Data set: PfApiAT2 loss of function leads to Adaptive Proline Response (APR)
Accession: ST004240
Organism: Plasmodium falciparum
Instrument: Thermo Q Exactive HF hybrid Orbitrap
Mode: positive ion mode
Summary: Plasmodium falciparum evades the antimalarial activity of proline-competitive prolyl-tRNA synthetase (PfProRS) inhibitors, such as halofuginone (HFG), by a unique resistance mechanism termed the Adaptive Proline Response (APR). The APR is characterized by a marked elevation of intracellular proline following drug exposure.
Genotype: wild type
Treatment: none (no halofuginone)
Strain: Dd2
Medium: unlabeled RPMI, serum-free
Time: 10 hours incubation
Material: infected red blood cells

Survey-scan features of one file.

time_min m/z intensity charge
9.83 158.154 4.3e5 -
9.86 187.218 3.1e5 -
9.86 215.089 3.0e5 -
9.86 144.982 1.1e6 1
9.87 125.986 1.8e6 -
9.88 124.087 9.6e5 -
9.88 161.128 3.9e5 -
9.89 266.109 5.3e5 -
9.89 89.107 5.4e5 -
9.89 129.139 3.7e5 -
9.90 144.982 1.2e6 -
9.90 186.213 6.7e5 -
9.90 146.980 5.1e5 -
9.90 118.065 8.1e5 -
9.90 187.219 2.9e5 -
9.92 219.134 6.5e5 -
9.92 187.218 3.1e5 -
9.92 142.948 2.7e5 -
9.92 186.214 6.4e5 -
9.93 72.081 1.6e6 -
9.93 262.139 2.9e5 -
9.93 376.255 3.3e5 -
9.95 144.982 1.2e6 -
9.97 72.081 1.7e6 -
9.97 114.092 4.5e5 -
9.97 200.176 2.5e5 -
9.97 186.214 6.7e5 -
9.97 239.139 3.7e5 1
9.98 124.087 8.5e5 -
10.00 118.065 7.2e5 -
10.00 186.213 5.8e5 -
10.00 214.079 3.7e5 -
10.00 363.261 2.8e5 2
10.01 171.149 9.0e5 1
10.01 187.219 2.7e5 -
10.01 123.056 1.3e6 -
10.01 144.982 1.1e6 -
10.01 167.013 9.4e5 -
10.01 72.081 1.4e6 -
10.02 362.758 8.4e5 -
10.02 124.087 7.9e5 -
10.02 242.175 2.8e5 3
10.02 275.207 6.7e5 -
10.05 72.081 1.3e6 -
10.06 111.039 3.0e5 -
10.06 102.034 2.8e5 -
10.07 124.087 9.1e5 -
10.08 118.065 7.8e5 -
10.08 129.139 4.2e5 1
10.08 187.218 2.5e5 -
10.09 72.081 1.3e6 -
10.09 286.105 2.4e5 -
10.10 223.634 6.0e5 2
10.10 242.158 4.7e5 -
10.12 124.087 8.2e5 -
10.12 186.230 6.8e5 1
10.12 146.980 5.3e5 -
10.12 187.218 2.5e5 -
10.12 125.986 1.6e6 -
10.12 167.013 9.0e5 -
10.13 144.982 1.1e6 -
10.13 136.589 3.0e5 -
10.14 272.171 4.0e5 1
10.14 72.081 1.1e6 -
10.16 84.960 6.2e5 -
10.17 352.072 3.2e5 -
10.17 72.081 1.0e6 -
10.18 351.070 2.9e5 -
10.19 124.087 8.0e5 -
10.19 147.168 3.4e5 -
10.19 334.044 3.1e5 -
10.19 311.046 2.7e5 -
10.20 125.986 1.5e6 -
10.20 167.013 9.7e5 -
10.20 335.046 3.8e5 -
10.21 187.218 2.7e5 -
10.21 336.046 2.6e5 -
10.21 144.982 1.2e6 -
10.21 118.065 7.9e5 -
10.21 215.089 2.8e5 -
10.23 215.618 2.4e5 -
10.24 362.758 2.7e5 2
10.25 124.087 7.6e5 -
10.25 324.212 4.8e5 1
10.25 214.081 3.2e5 -
10.25 122.587 2.5e5 -
10.26 253.129 2.7e5 1
10.27 83.060 4.8e5 -
10.27 309.228 3.5e5 1
10.28 125.986 1.4e6 -
10.28 186.213 7.8e5 -
10.28 186.233 3.0e5 -
10.29 122.587 5.9e5 -
10.29 187.218 2.6e5 -
10.31 186.213 5.9e5 -
10.32 144.982 1.0e6 -
10.33 118.065 7.9e5 -
10.34 124.087 7.7e5 -
10.34 187.218 2.9e5 -
10.34 72.081 7.3e5 -
10.35 125.986 1.6e6 -
10.35 129.139 4.4e5 -
10.35 147.076 4.4e5 -
10.35 163.133 1.8e6 -
10.35 384.771 4.5e5 2
10.35 185.115 3.3e5 -
10.35 146.154 2.4e5 -
10.37 214.079 3.9e5 -
10.37 125.987 1.2e6 -
10.39 188.115 7.6e5 2
10.39 186.213 6.7e5 -
10.39 156.149 4.3e5 1
10.39 199.188 3.8e5 -
10.40 118.065 8.0e5 -
10.43 399.144 1.5e6 1
10.43 144.982 9.9e5 -
10.43 124.087 8.5e5 -
10.43 186.214 5.9e5 -
10.43 186.214 6.6e5 -
10.46 175.144 1.6e6 1
10.47 125.986 1.3e6 -
10.48 144.982 1.0e6 -
10.48 124.087 7.6e5 -
10.49 252.144 8.5e5 -
10.49 351.205 4.7e5 1
10.49 187.218 2.8e5 -
10.50 147.076 4.0e5 -
10.52 186.214 6.4e5 -
10.52 220.105 2.5e5 1
10.52 113.107 7.0e5 -
10.52 154.134 3.8e5 -
10.53 72.081 6.3e5 -
10.53 83.060 4.3e5 -
10.54 118.065 7.3e5 -
10.54 143.997 4.2e5 -
10.54 144.982 9.5e5 -
10.54 125.986 1.3e6 -
10.56 144.982 9.0e5 -
10.57 113.107 1.9e6 1
10.58 187.218 2.5e5 -
10.58 384.771 4.4e5 2
10.58 104.107 6.1e5 -
10.59 124.087 7.0e5 -
10.59 118.065 7.1e5 -
10.59 147.076 4.3e5 -
10.60 125.986 1.3e6 -
10.60 296.065 4.0e5 1
10.60 278.207 3.1e5 -
10.61 104.107 9.1e5 -
10.61 129.139 7.7e5 -
10.62 281.095 2.9e5 1
10.62 74.096 1.9e6 -
10.63 72.081 8.3e5 -
10.64 247.212 7.4e5 1
10.65 124.087 7.0e5 -
10.65 144.982 8.2e5 -
10.65 233.197 2.6e5 -
10.66 118.086 1.6e6 -
10.66 130.142 6.3e5 -
10.66 125.986 1.5e6 -
10.66 196.169 1.4e6 -
10.67 186.214 5.9e5 -
10.67 186.213 6.5e5 -
10.67 124.087 6.4e5 -
10.67 187.218 3.5e5 -
10.68 75.092 5.1e5 -
10.68 146.160 9.2e5 -
10.72 73.084 3.2e5 -
10.73 186.214 5.3e5 -
10.74 146.367 2.6e5 -
10.75 130.142 1.9e6 -
10.75 230.117 3.1e5 -
10.75 168.147 1.4e6 -
10.75 75.092 1.3e6 -
10.75 203.223 9.2e5 1
10.77 148.165 3.0e5 -
10.78 83.060 3.9e5 -
10.79 125.986 1.5e6 -
10.79 347.228 3.5e5 -
10.79 160.181 9.5e5 -
10.80 84.081 4.6e5 -
10.80 619.017 2.6e5 -
10.81 216.096 2.5e5 -
10.81 123.081 3.1e5 -
10.83 203.186 3.5e5 -
10.83 186.213 5.9e5 -
10.84 84.960 6.1e5 -
10.84 214.098 3.4e5 -
10.85 118.086 1.5e6 -
10.87 102.128 2.9e5 -
10.89 146.160 1.7e6 -
10.90 186.213 6.1e5 -
10.91 124.087 6.7e5 -
10.93 214.100 4.3e5 -
10.94 146.159 1.3e6 -
10.94 212.104 3.4e5 -
10.94 146.171 1.4e6 -
10.94 187.219 3.5e5 -
10.95 239.106 3.7e5 -
10.96 118.086 1.5e6 -
